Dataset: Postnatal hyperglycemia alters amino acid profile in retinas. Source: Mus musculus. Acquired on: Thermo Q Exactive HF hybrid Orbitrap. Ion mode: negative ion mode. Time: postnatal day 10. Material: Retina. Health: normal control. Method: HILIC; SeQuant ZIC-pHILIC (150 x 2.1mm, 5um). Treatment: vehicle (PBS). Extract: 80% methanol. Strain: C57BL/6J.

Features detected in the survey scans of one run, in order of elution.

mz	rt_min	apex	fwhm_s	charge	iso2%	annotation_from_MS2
418.1683	6.82	2.6e5	15	1	-
164.0705	6.84	6.4e6	17	1	-
174.0979	6.84	1.5e6	16	-	-
379.1006	6.84	6.1e5	12	1	2
245.0774	6.84	2.1e5	18	1	5
89.0230	6.89	5.5e7	7	-	-
322.0918	6.89	1.7e5	15	1	-
160.0604	6.91	8.7e5	17	1	-
135.0300	6.96	7.3e6	18	1	-
145.0508	6.98	2.1e5	7	-	-
131.0351	6.98	1.8e5	8	-	-
157.0121	7.00	7.8e5	22	1	-
293.0514	7.00	5.3e5	16	1	-
89.0076	7.02	1.4e6	9	1	-
315.0334	7.02	2.5e5	14	1	-
87.0076	7.04	2.0e5	17	-	-
89.0229	7.06	1.3e8	15	1	1
187.0410	7.06	3.7e6	14	1	1
186.0446	7.06	8.9e5	13	1	22
288.9857	7.08	4.4e5	15	1	6
197.0048	7.08	2.5e5	19	-	-
146.0447	7.08	1.7e5	13	-	-
89.0383	7.10	1.4e6	5	1	21
89.0085	7.10	6.0e5	7	1	3
172.9569	7.15	7.9e5	15	-	-
89.0381	7.17	1.1e6	10	-	-
145.0508	7.17	1.9e5	22	-	-
221.0116	7.19	2.9e5	18	-	-
152.0011	7.23	2.1e5	16	1	-
89.0382	7.25	2.4e5	7	-	-
235.9530	7.32	3.9e5	20	-	-
130.0861	7.41	4.5e6	18	1	-
146.9648	7.41	3.6e6	17	1	1
137.1033	7.41	1.1e6	18	-	-
103.0137	7.41	5.7e5	17	1	-
193.0708	7.41	2.2e5	21	1	-
217.0822	7.44	4.4e5	12	1	-
280.0783	7.44	1.5e5	11	1	-
330.0689	7.56	8.8e5	17	1	1
119.0338	7.56	2.1e5	14	-	-
155.0087	7.58	2.3e5	17	1	-
128.0341	7.61	7.3e6	17	1	1
134.0479	7.61	2.8e5	15	-	-
264.1087	7.61	2.1e5	17	1	-
267.0730	7.63	1.3e7	19	1	1
135.0300	7.63	2.5e6	19	1	-
535.1545	7.65	3.9e5	15	1	5
396.1159	7.65	2.3e5	12	1	-
160.0604	7.70	3.9e5	15	1	7
139.0501	7.70	2.1e5	14	1	-
83.0239	7.70	1.6e5	41	-	-
289.0552	7.73	1.7e5	24	1	-
137.1033	7.84	1.2e6	16	-	-
187.0715	7.86	9.8e5	14	1	-
116.0705	7.86	2.5e5	14	1	-
178.0711	7.88	4.5e5	14	1	-
126.9038	7.91	1.3e6	15	-	-
144.0291	7.91	5.1e5	15	1	-
215.8369	7.91	2.5e5	16	-	-
126.0185	7.94	2.0e5	14	1	-
146.0447	8.01	4.1e6	15	1	-
176.0013	8.01	1.8e5	15	1	5
148.0426	8.07	5.8e6	17	1	4
137.0345	8.07	7.0e5	15	1	-
119.0338	8.07	7.0e5	16	1	-
154.0564	8.09	1.2e6	16	-	-
203.0816	8.12	7.3e6	17	1	-
124.9902	8.12	4.3e6	14	1	4
225.0639	8.12	4.4e5	24	1	-
429.1541	8.12	3.0e5	13	1	4
407.1722	8.12	1.8e5	11	1	-
189.0395	8.14	4.9e6	14	1	1
185.0211	8.16	1.1e6	15	1	1
377.0483	8.23	1.9e5	18	-	-
189.0758	8.23	1.8e5	16	1	-
155.0451	8.30	4.0e5	15	1	-
242.0777	8.41	7.6e5	16	1	-
151.0251	8.43	1.5e6	15	1	-
226.9958	8.45	2.0e5	25	1	34
243.0618	8.55	1.3e6	17	1	1	Pseudouridine, C9H12N2O6 [M-H]-
163.0601	8.55	8.6e5	17	1	1
150.0411	8.67	1.6e6	17	1	-
172.0231	8.67	2.2e5	17	1	-
191.0188	8.69	5.3e6	19	1	1
129.0181	8.69	2.7e6	23	1	1
383.0466	8.69	2.6e5	19	1	-
85.0283	8.69	1.5e5	32	-	-
152.9948	8.71	3.6e5	15	1	-
172.9569	8.82	6.8e5	69	-	-
116.0705	8.98	3.4e6	15	1	-
122.0843	8.98	6.5e5	15	-	-
282.0839	9.05	3.1e6	18	1	1	Guanosine, C10H13N5O5 [M-H]-
179.0551	9.05	1.9e6	15	1	1
128.0090	9.05	3.5e5	15	-	-
304.0660	9.07	2.2e5	18	1	-
95.9790	9.09	1.6e5	312	-	-
149.0444	9.12	3.1e5	14	1	-
254.0150	9.16	5.7e5	36	1	2
114.0548	9.23	3.7e6	15	1	-
120.0686	9.23	4.5e5	15	-	-
202.0477	9.37	6.9e5	23	1	-
372.0933	9.37	5.4e5	17	1	2
354.0316	9.40	4.9e5	14	1	7
354.0828	9.40	3.0e5	20	1	-
107.0351	9.40	3.0e5	7	1	26
168.0769	9.40	2.7e5	13	1	-
383.1221	9.43	1.6e6	13	1	2
106.0398	9.43	7.8e5	9	1	1
361.1403	9.43	3.2e5	10	1	-
180.0656	9.45	1.3e7	17	1	-
190.0929	9.45	1.4e6	16	-	-
393.1496	9.45	3.0e5	14	1	-
111.0188	9.45	2.4e5	14	1	-
287.0517	9.48	1.5e6	14	1	1
135.0286	9.54	1.2e7	16	1	1
327.0566	9.57	1.1e6	12	1	3
341.1715	9.59	2.3e5	11	1	-
309.0460	9.61	1.5e5	20	1	-
167.0200	9.64	1.9e5	15	1	-
222.0976	9.73	2.6e6	15	1	1
101.0232	9.73	9.8e5	15	1	-
73.0283	9.73	1.6e5	16	-	-
158.0448	9.75	2.3e5	12	1	-
245.0427	9.79	1.8e6	12	1	1
163.0237	9.79	2.9e5	13	1	-
149.0444	9.79	2.2e5	13	1	-
572.0804	9.82	1.7e5	15	1	-
179.0551	9.86	4.7e5	15	1	-
307.0668	9.88	2.1e5	12	1	-
383.1141	9.90	3.6e5	14	1	4
106.0398	9.93	7.7e5	20	1	-
107.0351	9.93	2.6e5	5	-	-
320.0918	9.97	3.9e5	13	1	4
215.0321	10.04	1.0e6	17	1	33
102.0549	10.08	2.0e5	16	-	-
270.9456	10.13	1.4e6	16	1	97
165.0394	10.13	8.6e5	18	1	1
80.9156	10.13	5.6e5	18	-	-
78.9177	10.13	4.5e5	18	-	-
214.7824	10.13	2.0e5	15	-	-
197.8071	10.13	1.8e5	18	-	-
216.7800	10.13	1.5e5	16	-	-
208.9339	10.15	4.6e5	25	-	-
168.8353	10.17	4.3e5	23	-	-
290.0879	10.17	2.2e5	12	1	-
226.9958	10.20	1.2e7	22	1	34
96.9686	10.20	6.9e6	16	1	37
145.0131	10.20	7.8e5	16	1	1
227.9992	10.20	7.4e5	22	-	-
170.8322	10.20	7.3e5	23	-	-
132.8667	10.20	4.7e5	26	-	-
92.9268	10.20	4.0e5	14	-	-
173.0082	10.20	3.8e5	32	1	-
142.9975	10.20	3.8e5	26	1	-
172.8293	10.20	3.7e5	23	1	41
94.9239	10.20	2.8e5	14	-	-
189.0032	10.20	2.7e5	14	1	-
326.0646	10.20	2.2e5	9	1	28
210.9309	10.20	1.8e5	22	-	-
208.9851	10.22	7.4e5	23	1	31
226.0119	10.22	5.2e5	23	-	-
99.0075	10.22	4.0e5	58	-	-
134.8638	10.22	2.4e5	26	-	-
134.8935	10.27	3.5e5	13	-	-
193.0125	10.27	2.8e5	12	1	32
228.0087	10.27	1.5e5	23	-	-
157.0357	10.29	1.8e6	15	1	1
115.0025	10.29	1.6e5	22	-	-
217.0478	10.33	7.6e5	14	1	31
146.0448	10.33	4.9e5	14	1	-
308.0985	10.33	2.7e5	14	1	8
288.1199	10.33	1.6e5	18	1	-
275.0537	10.38	1.7e5	14	1	33
181.0708	10.40	1.1e6	16	1	1
123.9009	10.45	4.1e5	48	-	-
111.0076	10.45	3.5e5	70	1	-
172.9570	10.48	2.3e5	13	-	-
112.9867	10.48	2.2e5	30	-	-
254.0149	10.53	5.6e5	12	1	2
107.0351	10.53	1.6e5	7	-	-
195.0501	10.55	4.1e6	14	1	1
181.0279	10.58	3.3e5	24	1	4
387.0778	10.58	3.0e5	10	1	3
357.0672	10.60	1.9e5	14	1	-
383.0463	10.60	1.8e5	24	1	-
165.0393	10.63	2.0e6	17	1	1
368.0373	10.63	3.5e5	17	1	-
381.0309	10.63	1.8e5	15	1	-
189.0032	10.65	3.1e5	17	1	-
272.0231	10.65	2.3e5	9	1	5
382.5500	10.70	2.3e5	17	-	-
693.1194	10.73	7.7e5	14	1	5	C20H27N10O14P2-
538.0828	10.73	5.9e5	15	1	4
209.0295	10.73	3.3e5	22	-	-
71.0126	10.73	2.2e5	69	1	-
424.0329	10.73	2.2e5	18	1	-
211.0006	10.73	1.9e5	20	1	-
346.0552	10.75	2.3e7	18	1	1
191.0188	10.75	1.2e6	36	1	2
130.0498	10.75	9.3e5	6	-	-
